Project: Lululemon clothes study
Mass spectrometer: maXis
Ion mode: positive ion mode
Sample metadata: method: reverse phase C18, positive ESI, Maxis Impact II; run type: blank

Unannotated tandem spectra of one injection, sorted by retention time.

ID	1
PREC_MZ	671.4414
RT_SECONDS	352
(173.0791, 114)
(227.1224, 120)
(257.1118, 117)
(367.2410, 149)
(436.2252, 117)
(467.3131, 134)
(511.3407, 122)
(653.4207, 114)
(669.3987, 117)
(671.4458, 1000)

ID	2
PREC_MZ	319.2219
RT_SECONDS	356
(123.0813, 147)
(151.1365, 112)
(220.1441, 143)
(243.1048, 120)
(288.1266, 124)
(300.1759, 147)
(301.1324, 143)
(303.2407, 116)
(310.1670, 120)
(319.2247, 1000)

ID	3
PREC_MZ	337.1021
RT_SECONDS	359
(179.1144, 850)
(211.0238, 625)
(223.0901, 650)
(245.0703, 625)
(250.1121, 775)
(255.0399, 825)
(299.1268, 875)
(319.1596, 800)
(326.0666, 600)
(335.2169, 1000)

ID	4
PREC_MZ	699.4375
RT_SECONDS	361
(111.0806, 157)
(189.0901, 157)
(225.0941, 157)
(237.1212, 166)
(257.0641, 179)
(401.1962, 179)
(509.3170, 210)
(678.4412, 183)
(697.4323, 690)
(699.4441, 1000)

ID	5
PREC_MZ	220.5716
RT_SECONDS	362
(90.9481, 273)
(105.0334, 1000)
(160.9884, 309)
(163.1467, 245)
(179.0013, 669)
(197.0102, 388)
(209.0701, 230)
(210.0704, 209)
(215.0217, 388)
(218.0565, 216)

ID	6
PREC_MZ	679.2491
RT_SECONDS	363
(165.1239, 81)
(166.0619, 76)
(247.0855, 93)
(337.1019, 607)
(337.2053, 93)
(337.2383, 211)
(338.1107, 87)
(365.1354, 1000)
(366.1394, 289)
(661.3063, 89)

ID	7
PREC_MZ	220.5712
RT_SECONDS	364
(105.0327, 627)
(160.9929, 537)
(178.9995, 271)
(197.0117, 633)
(200.0583, 181)
(209.0434, 186)
(209.0615, 564)
(214.9756, 176)
(215.0218, 1000)
(218.0664, 351)

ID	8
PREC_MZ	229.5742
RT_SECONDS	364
(105.0171, 309)
(105.0325, 1000)
(179.0002, 415)
(184.0006, 268)
(197.0099, 374)
(209.0761, 293)
(215.0214, 748)
(218.0696, 317)
(219.0749, 301)
(219.0955, 276)

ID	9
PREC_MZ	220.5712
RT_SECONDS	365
(105.0324, 909)
(105.0497, 187)
(160.9909, 171)
(174.2229, 230)
(178.9993, 187)
(182.9972, 182)
(197.0110, 449)
(203.0156, 198)
(215.0215, 1000)
(218.0681, 289)

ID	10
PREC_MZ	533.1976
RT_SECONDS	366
(105.0345, 163)
(160.9887, 72)
(163.0749, 222)
(301.1095, 76)
(362.1274, 1000)
(363.1327, 205)
(364.1198, 80)
(399.1110, 206)
(503.1335, 330)
(521.1457, 78)

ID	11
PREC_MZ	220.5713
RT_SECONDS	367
(105.0346, 1000)
(106.0371, 214)
(160.9881, 283)
(163.0789, 289)
(165.0780, 198)
(179.0023, 315)
(197.0126, 390)
(209.0689, 257)
(215.0223, 936)
(218.0714, 203)

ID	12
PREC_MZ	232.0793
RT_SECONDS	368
(105.0334, 1000)
(160.9907, 355)
(179.0019, 178)
(184.0011, 137)
(197.0124, 370)
(198.0099, 144)
(200.0560, 274)
(209.0624, 400)
(215.0240, 682)
(230.0781, 159)

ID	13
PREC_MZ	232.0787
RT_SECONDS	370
(99.0858, 188)
(105.0336, 1000)
(160.9934, 162)
(163.0783, 288)
(178.9991, 219)
(197.0160, 162)
(209.0606, 269)
(215.0222, 400)
(218.0508, 188)
(218.0779, 256)

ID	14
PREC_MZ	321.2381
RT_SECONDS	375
(91.0509, 210)
(149.0674, 269)
(171.0209, 235)
(227.0614, 235)
(227.1335, 252)
(269.2262, 235)
(285.9266, 235)
(303.1018, 244)
(319.2234, 513)
(321.2393, 1000)

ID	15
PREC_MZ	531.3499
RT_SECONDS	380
(227.0729, 325)
(227.1248, 357)
(291.2373, 310)
(320.1854, 317)
(369.2209, 341)
(387.2347, 294)
(472.3994, 294)
(529.3183, 1000)
(529.8196, 556)
(531.3546, 389)

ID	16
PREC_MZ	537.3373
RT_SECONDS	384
(93.0722, 473)
(113.0620, 500)
(209.1131, 500)
(239.1211, 568)
(263.1271, 500)
(337.1055, 636)
(425.7770, 500)
(524.2616, 500)
(535.3245, 1000)
(535.3517, 649)

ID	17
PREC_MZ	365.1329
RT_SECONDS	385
(96.0175, 343)
(193.1618, 295)
(207.1254, 324)
(253.0787, 324)
(287.1534, 390)
(295.2002, 305)
(336.6742, 352)
(360.2925, 390)
(363.2490, 1000)
(363.4482, 324)

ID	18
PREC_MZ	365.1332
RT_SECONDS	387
(129.0962, 215)
(189.0491, 208)
(216.1146, 201)
(310.8477, 242)
(324.2148, 201)
(358.1980, 295)
(363.2421, 497)
(363.2816, 221)
(363.3195, 195)
(365.1353, 1000)

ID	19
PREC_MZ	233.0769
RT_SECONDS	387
(183.1055, 161)
(184.1228, 123)
(190.1103, 129)
(197.0005, 116)
(210.1402, 161)
(219.1258, 213)
(230.7342, 187)
(233.0778, 1000)

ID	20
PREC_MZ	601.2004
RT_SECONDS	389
(137.1323, 73)
(217.1578, 66)
(233.0785, 181)
(287.0859, 65)
(380.1703, 56)
(381.0922, 163)
(382.0998, 62)
(479.1658, 130)
(599.3515, 58)
(601.2049, 1000)

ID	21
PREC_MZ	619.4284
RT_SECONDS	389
(189.1228, 102)
(211.0965, 112)
(221.1821, 105)
(309.1572, 102)
(393.1946, 109)
(415.2883, 115)
(420.2442, 109)
(476.2426, 105)
(617.4234, 281)
(619.4341, 1000)

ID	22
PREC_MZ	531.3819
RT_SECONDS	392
(137.0575, 72)
(169.1324, 76)
(217.1458, 101)
(233.0774, 76)
(261.1186, 63)
(301.7124, 74)
(483.2955, 67)
(529.2668, 63)
(529.3708, 84)
(531.3857, 1000)

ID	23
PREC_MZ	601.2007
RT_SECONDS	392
(89.0626, 696)
(125.0863, 643)
(149.1327, 714)
(173.1260, 589)
(249.0879, 607)
(255.0687, 589)
(382.1157, 768)
(479.1837, 1000)
(527.2529, 625)
(598.3384, 714)

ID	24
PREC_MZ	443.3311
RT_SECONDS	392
(95.0461, 78)
(126.1018, 83)
(221.0900, 78)
(299.2660, 80)
(389.2120, 83)
(410.2972, 80)
(426.3404, 75)
(435.7506, 88)
(441.3163, 170)
(443.3329, 1000)

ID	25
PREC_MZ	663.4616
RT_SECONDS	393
(121.1026, 66)
(184.0708, 92)
(227.1176, 86)
(363.2802, 66)
(365.1337, 63)
(441.3300, 61)
(473.3102, 63)
(611.4294, 69)
(614.8467, 66)
(663.4621, 1000)

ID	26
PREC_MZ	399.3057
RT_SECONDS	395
(83.0501, 65)
(95.0499, 103)
(123.1185, 57)
(158.0588, 57)
(256.2308, 59)
(301.1590, 63)
(307.2617, 74)
(360.1746, 63)
(382.3471, 69)
(399.3086, 1000)

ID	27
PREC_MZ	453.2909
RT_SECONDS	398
(85.0788, 145)
(99.1195, 137)
(133.0852, 183)
(263.2827, 164)
(298.1776, 183)
(327.2011, 137)
(345.2515, 160)
(369.9157, 164)
(450.7353, 134)
(453.2946, 1000)

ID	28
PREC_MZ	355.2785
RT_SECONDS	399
(139.1453, 103)
(181.0202, 94)
(181.1220, 100)
(223.1383, 119)
(227.0553, 77)
(281.0879, 113)
(319.2601, 106)
(329.1927, 97)
(353.1507, 161)
(355.2832, 1000)

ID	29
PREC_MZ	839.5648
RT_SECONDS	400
(152.1074, 27)
(153.0520, 30)
(231.1456, 28)
(245.1364, 40)
(250.1190, 30)
(467.2222, 26)
(800.3383, 26)
(802.3114, 27)
(835.6224, 44)
(839.5704, 1000)

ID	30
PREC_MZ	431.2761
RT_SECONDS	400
(85.1009, 740)
(133.0834, 428)
(177.1047, 442)
(194.1180, 480)
(324.1787, 480)
(420.2853, 493)
(428.7747, 532)
(429.2450, 571)
(429.3174, 753)
(431.2785, 1000)

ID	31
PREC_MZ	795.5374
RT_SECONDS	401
(195.1128, 18)
(224.1541, 17)
(298.1815, 23)
(332.2315, 17)
(353.2290, 31)
(376.1433, 18)
(447.2672, 17)
(459.1846, 18)
(792.5910, 20)
(795.5447, 1000)

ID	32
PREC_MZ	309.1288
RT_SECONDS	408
(109.1016, 62)
(119.0884, 64)
(127.1461, 64)
(210.1628, 53)
(223.1468, 58)
(257.2265, 56)
(276.1346, 67)
(284.9570, 53)
(293.2425, 60)
(309.1299, 1000)

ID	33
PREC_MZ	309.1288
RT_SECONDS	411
(107.0687, 72)
(135.1203, 58)
(150.0147, 81)
(220.8300, 65)
(249.1092, 56)
(277.1372, 89)
(291.2685, 65)
(292.2754, 67)
(293.2465, 58)
(309.1296, 1000)

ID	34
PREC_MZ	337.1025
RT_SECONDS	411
(134.0875, 199)
(201.1618, 199)
(215.0210, 126)
(255.1615, 159)
(265.1572, 219)
(307.8773, 166)
(311.1567, 126)
(313.1657, 152)
(335.2473, 172)
(337.1070, 1000)

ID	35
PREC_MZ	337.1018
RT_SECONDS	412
(179.1468, 121)
(181.1220, 151)
(205.0157, 106)
(231.0850, 136)
(240.1574, 101)
(318.2893, 131)
(326.1789, 106)
(335.1231, 136)
(335.2603, 131)
(337.1036, 1000)

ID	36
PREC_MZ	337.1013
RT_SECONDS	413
(90.0576, 128)
(184.0953, 152)
(225.1713, 175)
(233.2269, 156)
(254.0804, 128)
(293.2321, 147)
(314.6787, 128)
(317.2025, 114)
(335.2622, 133)
(337.1013, 1000)

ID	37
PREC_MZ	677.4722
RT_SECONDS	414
(201.0060, 152)
(239.1643, 175)
(313.2214, 171)
(337.0575, 156)
(337.1045, 199)
(427.2866, 175)
(501.3227, 156)
(515.3355, 213)
(675.4309, 232)
(677.4767, 1000)

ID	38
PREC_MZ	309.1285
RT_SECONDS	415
(90.9764, 54)
(97.1013, 56)
(108.0784, 52)
(175.1466, 52)
(239.1425, 54)
(268.0665, 45)
(281.1137, 58)
(291.1927, 64)
(307.2580, 54)
(309.1307, 1000)

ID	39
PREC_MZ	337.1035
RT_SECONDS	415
(99.0479, 188)
(107.0848, 158)
(152.0824, 164)
(172.9502, 133)
(193.1558, 170)
(211.0150, 164)
(237.8938, 151)
(307.1114, 188)
(335.1824, 218)
(337.1031, 1000)

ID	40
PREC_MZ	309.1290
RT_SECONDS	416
(81.0621, 75)
(149.0231, 78)
(211.1452, 39)
(236.8751, 46)
(247.0945, 63)
(262.1812, 39)
(297.1598, 83)
(307.1568, 36)
(307.1987, 66)
(309.1288, 1000)

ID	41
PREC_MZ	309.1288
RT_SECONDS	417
(111.0783, 31)
(111.1140, 34)
(121.0985, 34)
(130.1321, 32)
(211.1109, 32)
(255.2343, 46)
(285.0345, 42)
(293.2972, 43)
(293.8773, 35)
(309.1315, 1000)

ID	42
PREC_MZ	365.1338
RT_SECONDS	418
(126.0616, 233)
(138.1041, 209)
(141.0284, 256)
(207.1081, 202)
(231.0576, 217)
(272.1977, 225)
(307.2657, 248)
(339.1654, 240)
(363.1936, 217)
(365.1374, 1000)

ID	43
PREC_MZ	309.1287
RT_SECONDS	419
(111.1154, 30)
(163.1470, 29)
(177.1349, 30)
(181.1195, 33)
(183.2106, 29)
(184.1039, 40)
(220.1972, 31)
(275.2700, 76)
(293.2910, 40)
(309.1314, 1000)

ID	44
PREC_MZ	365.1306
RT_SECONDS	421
(142.1662, 196)
(145.0130, 232)
(198.0585, 214)
(219.0934, 223)
(275.9037, 223)
(319.6768, 214)
(339.1567, 205)
(363.1965, 250)
(363.2436, 322)
(365.1358, 1000)

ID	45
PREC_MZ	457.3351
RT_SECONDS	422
(89.0684, 886)
(105.0854, 914)
(109.1019, 857)
(123.1189, 943)
(166.1316, 914)
(234.1408, 971)
(369.2309, 857)
(429.7902, 1000)
(440.3240, 971)
(450.7739, 886)

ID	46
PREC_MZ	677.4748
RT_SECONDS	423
(168.9799, 156)
(293.2090, 200)
(337.1055, 176)
(361.2893, 171)
(372.2292, 146)
(398.2618, 190)
(500.2632, 181)
(507.2942, 181)
(675.4250, 171)
(677.4818, 1000)

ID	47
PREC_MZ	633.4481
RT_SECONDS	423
(95.0851, 121)
(217.1345, 103)
(231.1366, 128)
(251.0901, 106)
(304.9630, 131)
(409.3426, 121)
(459.2611, 138)
(593.2163, 103)
(631.4260, 202)
(633.4491, 1000)

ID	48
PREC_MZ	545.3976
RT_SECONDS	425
(133.0836, 151)
(197.0670, 141)
(282.0530, 151)
(287.1698, 176)
(313.2707, 141)
(409.3295, 171)
(472.2953, 171)
(530.3392, 156)
(543.2859, 256)
(545.4005, 1000)

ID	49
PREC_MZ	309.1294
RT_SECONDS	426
(93.0587, 44)
(109.1036, 46)
(169.1555, 44)
(215.0582, 51)
(237.2247, 54)
(245.1326, 60)
(274.1457, 63)
(293.2785, 52)
(307.2269, 46)
(309.1295, 1000)

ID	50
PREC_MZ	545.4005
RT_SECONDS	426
(93.0683, 115)
(107.0766, 115)
(179.0770, 158)
(197.1200, 151)
(271.1206, 140)
(296.1652, 183)
(355.1391, 143)
(355.2817, 122)
(543.3288, 158)
(545.4000, 1000)

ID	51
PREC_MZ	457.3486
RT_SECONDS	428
(136.1220, 123)
(233.1601, 127)
(253.0785, 177)
(319.2241, 127)
(325.2656, 162)
(331.2207, 157)
(393.1904, 123)
(422.1362, 123)
(455.3254, 123)
(457.3495, 1000)

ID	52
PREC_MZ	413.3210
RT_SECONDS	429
(99.0362, 196)
(151.1337, 175)
(255.1898, 175)
(264.1913, 224)
(351.2250, 182)
(383.1620, 196)
(394.7479, 196)
(396.4392, 203)
(411.3115, 399)
(413.3200, 1000)

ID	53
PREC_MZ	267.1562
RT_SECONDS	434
(109.0640, 125)
(186.1436, 185)
(213.9149, 161)
(224.0816, 101)
(245.9876, 113)
(249.1366, 149)
(251.1998, 83)
(267.1559, 1000)

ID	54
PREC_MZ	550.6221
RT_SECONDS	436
(165.0908, 166)
(277.1881, 160)
(337.1163, 193)
(491.3148, 155)
(507.3608, 155)
(535.3919, 144)
(538.7795, 199)
(547.3557, 221)
(548.3562, 304)
(550.6288, 1000)

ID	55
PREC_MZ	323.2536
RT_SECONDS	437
(132.9969, 108)
(174.8631, 90)
(199.1702, 135)
(241.9204, 86)
(251.1727, 149)
(277.2289, 144)
(278.2112, 248)
(307.2911, 104)
(321.0460, 104)
(323.2564, 1000)

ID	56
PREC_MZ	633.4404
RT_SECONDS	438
(159.1153, 266)
(205.9611, 321)
(263.0475, 349)
(337.1147, 504)
(359.1377, 275)
(362.2087, 321)
(581.4366, 330)
(589.2613, 275)
(618.4006, 303)
(631.4136, 1000)

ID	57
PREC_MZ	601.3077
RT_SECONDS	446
(179.0678, 51)
(259.0374, 89)
(260.0378, 46)
(315.0936, 156)
(471.1770, 90)
(500.2411, 48)
(527.2374, 69)
(546.2474, 78)
(598.4186, 48)
(601.3084, 1000)

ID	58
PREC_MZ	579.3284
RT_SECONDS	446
(157.0863, 276)
(180.9883, 583)
(234.9951, 346)
(244.9832, 315)
(262.9940, 307)
(319.0609, 291)
(505.2632, 386)
(523.2580, 346)
(577.4059, 409)
(579.3256, 1000)

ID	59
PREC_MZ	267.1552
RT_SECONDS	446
(249.1430, 216)
(267.1570, 1000)

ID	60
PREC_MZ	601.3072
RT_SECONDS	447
(117.0871, 53)
(197.0140, 50)
(240.0676, 45)
(259.0325, 103)
(315.0961, 161)
(527.2417, 54)
(545.2516, 82)
(599.3082, 58)
(599.4431, 74)
(601.3112, 1000)

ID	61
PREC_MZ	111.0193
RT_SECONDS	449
(79.0135, 735)
(88.0071, 959)
(88.0207, 1000)
(97.0289, 612)
(98.9569, 531)
(100.0156, 592)
(104.9505, 531)
(106.0140, 775)
(109.0205, 204)
(109.0351, 735)

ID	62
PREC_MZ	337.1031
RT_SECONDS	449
(223.0577, 83)
(237.1791, 88)
(291.1966, 127)
(324.6948, 127)
(335.1373, 136)
(335.1899, 114)
(335.2249, 118)
(335.2548, 101)
(337.1060, 1000)

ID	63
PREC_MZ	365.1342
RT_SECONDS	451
(95.0854, 89)
(125.1004, 111)
(160.9749, 95)
(161.1164, 101)
(241.2429, 95)
(256.8799, 101)
(266.1513, 123)
(363.2274, 142)
(363.2863, 139)
(365.1382, 1000)

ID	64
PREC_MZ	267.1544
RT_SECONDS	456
(171.0755, 148)
(172.1137, 203)
(173.9842, 133)
(175.1103, 195)
(179.0642, 250)
(238.2264, 273)
(249.1450, 242)
(253.0472, 164)
(267.1554, 1000)

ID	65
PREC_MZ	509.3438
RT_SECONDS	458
(89.0608, 159)
(107.0830, 236)
(133.0793, 139)
(161.0904, 159)
(197.0799, 173)
(493.3604, 173)
(506.3582, 154)
(507.3269, 197)
(507.3701, 178)
(509.3432, 1000)

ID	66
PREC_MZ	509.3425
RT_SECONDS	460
(175.0311, 119)
(177.1054, 119)
(197.0925, 142)
(253.1135, 146)
(268.2726, 124)
(279.2077, 128)
(445.3479, 128)
(507.3260, 128)
(507.3704, 173)
(509.3439, 1000)

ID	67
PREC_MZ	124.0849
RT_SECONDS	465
(124.0397, 527)
(124.0686, 191)
(124.0914, 1000)

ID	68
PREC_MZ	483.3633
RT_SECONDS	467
(97.1019, 79)
(125.0963, 129)
(135.0831, 88)
(171.1014, 81)
(189.1130, 208)
(207.1082, 79)
(224.1418, 93)
(263.1663, 81)
(472.7896, 91)
(483.3669, 1000)

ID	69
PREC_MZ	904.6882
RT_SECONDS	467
(115.1122, 506)
(117.0898, 329)
(173.1518, 367)
(184.8638, 234)
(231.1970, 203)
(257.1469, 196)
(289.2359, 228)
(323.3329, 203)
(587.3758, 228)
(904.6910, 1000)

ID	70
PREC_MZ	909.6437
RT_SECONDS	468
(115.1117, 34)
(124.0662, 41)
(247.2203, 34)
(254.1570, 33)
(273.0593, 50)
(447.2917, 34)
(625.3315, 35)
(905.6904, 35)
(906.7134, 45)
(909.6489, 1000)

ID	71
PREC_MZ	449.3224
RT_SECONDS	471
(122.0671, 141)
(126.0641, 198)
(170.9949, 147)
(177.1641, 198)
(212.1630, 203)
(309.1332, 136)
(337.0951, 186)
(398.2542, 181)
(447.3389, 169)
(449.3276, 1000)

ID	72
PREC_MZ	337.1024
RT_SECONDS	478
(83.0848, 63)
(198.0164, 61)
(273.0365, 68)
(275.1532, 63)
(281.1781, 84)
(303.2820, 45)
(319.3005, 66)
(332.8886, 48)
(335.1833, 61)
(337.1041, 1000)

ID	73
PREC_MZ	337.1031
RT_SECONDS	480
(151.1490, 76)
(165.0914, 86)
(169.1927, 69)
(184.0584, 102)
(233.1490, 79)
(278.7531, 73)
(308.8993, 63)
(335.1789, 89)
(335.2322, 106)
(337.1064, 1000)

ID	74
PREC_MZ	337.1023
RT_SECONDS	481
(155.1436, 37)
(177.0899, 64)
(243.1390, 47)
(319.2000, 69)
(320.2933, 30)
(321.1956, 102)
(335.1843, 109)
(335.2200, 74)
(337.1056, 1000)

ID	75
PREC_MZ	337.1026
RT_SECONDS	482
(123.1297, 57)
(142.8887, 20)
(172.1240, 77)
(215.0207, 50)
(244.8774, 53)
(295.0974, 57)
(323.0642, 60)
(335.1878, 74)
(335.2233, 67)
(337.1035, 1000)

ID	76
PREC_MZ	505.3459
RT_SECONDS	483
(185.1264, 115)
(191.1053, 131)
(193.0787, 131)
(193.1202, 141)
(223.1321, 115)
(233.0751, 183)
(313.2041, 173)
(317.2667, 178)
(503.3652, 120)
(505.3493, 1000)

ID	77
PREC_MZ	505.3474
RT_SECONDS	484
(223.9776, 168)
(249.0175, 201)
(257.2073, 188)
(271.2061, 201)
(338.1078, 208)
(389.2788, 161)
(466.2774, 242)
(476.3421, 181)
(494.2272, 168)
(505.3488, 1000)

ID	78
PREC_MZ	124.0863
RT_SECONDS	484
(123.0920, 112)
(124.0876, 1000)

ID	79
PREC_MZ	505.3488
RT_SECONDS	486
(95.0869, 67)
(98.0694, 69)
(117.0932, 93)
(202.0323, 67)
(254.1726, 62)
(337.1198, 56)
(412.3288, 72)
(485.3598, 69)
(503.3594, 62)
(505.3501, 1000)

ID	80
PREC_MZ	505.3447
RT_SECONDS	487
(173.1497, 80)
(207.1052, 93)
(315.2905, 103)
(321.1663, 83)
(358.1899, 106)
(469.3877, 90)
(503.1754, 115)
(503.2603, 112)
(503.3362, 96)
(505.3497, 1000)

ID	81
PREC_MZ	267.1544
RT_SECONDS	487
(179.1200, 186)
(231.0274, 164)
(249.1463, 186)
(253.1705, 293)
(267.1572, 1000)

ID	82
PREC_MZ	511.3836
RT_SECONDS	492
(115.1112, 1000)
(117.0914, 485)
(173.1517, 769)
(175.1245, 454)
(213.0630, 300)
(291.2158, 331)
(309.2274, 423)
(371.2386, 315)
(487.3347, 308)
(509.3885, 323)

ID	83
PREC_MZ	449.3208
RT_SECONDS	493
(238.1095, 155)
(285.9634, 130)
(289.9476, 118)
(305.2723, 143)
(311.0651, 149)
(434.3481, 161)
(447.2624, 161)
(447.3259, 118)
(447.3761, 155)
(449.3215, 1000)

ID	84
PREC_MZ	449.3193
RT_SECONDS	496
(107.0831, 244)
(140.0723, 211)
(179.0934, 293)
(201.1193, 211)
(210.9809, 195)
(351.2401, 260)
(411.3755, 171)
(415.3677, 187)
(431.3806, 203)
(449.3240, 1000)

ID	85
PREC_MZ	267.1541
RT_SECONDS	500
(233.8818, 145)
(249.1438, 185)
(267.1570, 1000)

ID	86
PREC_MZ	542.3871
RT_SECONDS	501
(81.0310, 269)
(115.1120, 1000)
(116.1166, 269)
(117.0926, 856)
(173.1531, 635)
(175.1332, 306)
(231.1997, 199)
(233.1728, 332)
(282.0607, 151)
(311.2177, 188)

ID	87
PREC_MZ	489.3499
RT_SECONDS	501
(169.1640, 273)
(215.1087, 140)
(233.1039, 273)
(330.8247, 196)
(399.0256, 182)
(469.9973, 140)
(487.1001, 161)
(487.3244, 231)
(487.3742, 280)
(489.3521, 1000)

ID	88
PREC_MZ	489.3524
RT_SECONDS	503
(113.0625, 222)
(138.0624, 207)
(189.0932, 207)
(214.1490, 215)
(233.1150, 645)
(361.1936, 222)
(362.1955, 289)
(363.1719, 274)
(487.3202, 296)
(489.3549, 1000)

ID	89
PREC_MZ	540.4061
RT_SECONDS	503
(115.1118, 693)
(117.0901, 346)
(173.1545, 1000)
(175.1312, 484)
(231.1954, 464)
(233.1735, 307)
(249.2049, 654)
(251.1884, 294)
(360.2631, 281)
(371.2366, 288)

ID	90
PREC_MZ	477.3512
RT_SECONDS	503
(80.9443, 152)
(197.1182, 120)
(229.1883, 167)
(279.1885, 120)
(305.1652, 147)
(307.1112, 230)
(459.3472, 147)
(475.3265, 162)
(475.3968, 120)
(477.3547, 1000)

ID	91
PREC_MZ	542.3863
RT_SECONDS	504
(81.0322, 244)
(113.0603, 252)
(115.0595, 252)
(115.0766, 344)
(115.1134, 1000)
(173.1500, 809)
(175.1290, 382)
(176.1319, 260)
(214.1518, 267)
(232.1136, 267)

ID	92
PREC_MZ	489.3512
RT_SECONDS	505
(112.0673, 218)
(199.1728, 177)
(233.1135, 444)
(361.2000, 250)
(423.0953, 161)
(433.7422, 194)
(473.3622, 194)
(487.3437, 218)
(487.3691, 177)
(489.3582, 1000)

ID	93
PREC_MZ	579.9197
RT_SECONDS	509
(101.0200, 210)
(115.1122, 973)
(117.0886, 242)
(173.1547, 1000)
(174.1526, 247)
(214.1561, 215)
(243.1711, 349)
(289.2371, 274)
(298.7350, 220)
(487.3367, 215)

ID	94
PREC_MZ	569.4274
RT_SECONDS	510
(81.0284, 389)
(115.1120, 799)
(117.0906, 725)
(173.1540, 1000)
(175.1346, 584)
(185.1320, 309)
(231.1963, 503)
(233.1755, 785)
(289.2368, 369)
(488.3293, 255)

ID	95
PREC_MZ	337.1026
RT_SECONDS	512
(101.8704, 84)
(213.2577, 144)
(267.1550, 126)
(322.3059, 78)
(337.1037, 1000)

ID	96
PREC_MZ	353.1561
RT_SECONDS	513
(115.0764, 244)
(169.0160, 191)
(175.1313, 221)
(247.1828, 206)
(252.1703, 168)
(335.2641, 244)
(351.1998, 191)
(351.2083, 214)
(351.2221, 260)
(353.1568, 1000)

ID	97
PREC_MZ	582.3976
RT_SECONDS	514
(115.1098, 64)
(116.1159, 42)
(173.1535, 100)
(307.2490, 30)
(331.2118, 33)
(371.2429, 36)
(487.3162, 31)
(579.9255, 38)
(580.4265, 34)
(582.4030, 1000)

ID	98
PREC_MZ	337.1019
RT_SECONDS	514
(162.0900, 81)
(303.1910, 92)
(307.1884, 31)
(335.1989, 92)
(337.1027, 1000)

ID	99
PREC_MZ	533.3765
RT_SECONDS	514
(199.0597, 57)
(217.0370, 69)
(223.0901, 74)
(249.1084, 64)
(494.3641, 60)
(497.3885, 74)
(501.3135, 64)
(531.3934, 136)
(531.4494, 62)
(533.3787, 1000)

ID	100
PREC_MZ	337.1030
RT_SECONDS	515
(80.9512, 46)
(109.0226, 85)
(187.0116, 20)
(198.7902, 42)
(266.9692, 62)
(335.1337, 147)
(335.1828, 88)
(337.1039, 1000)
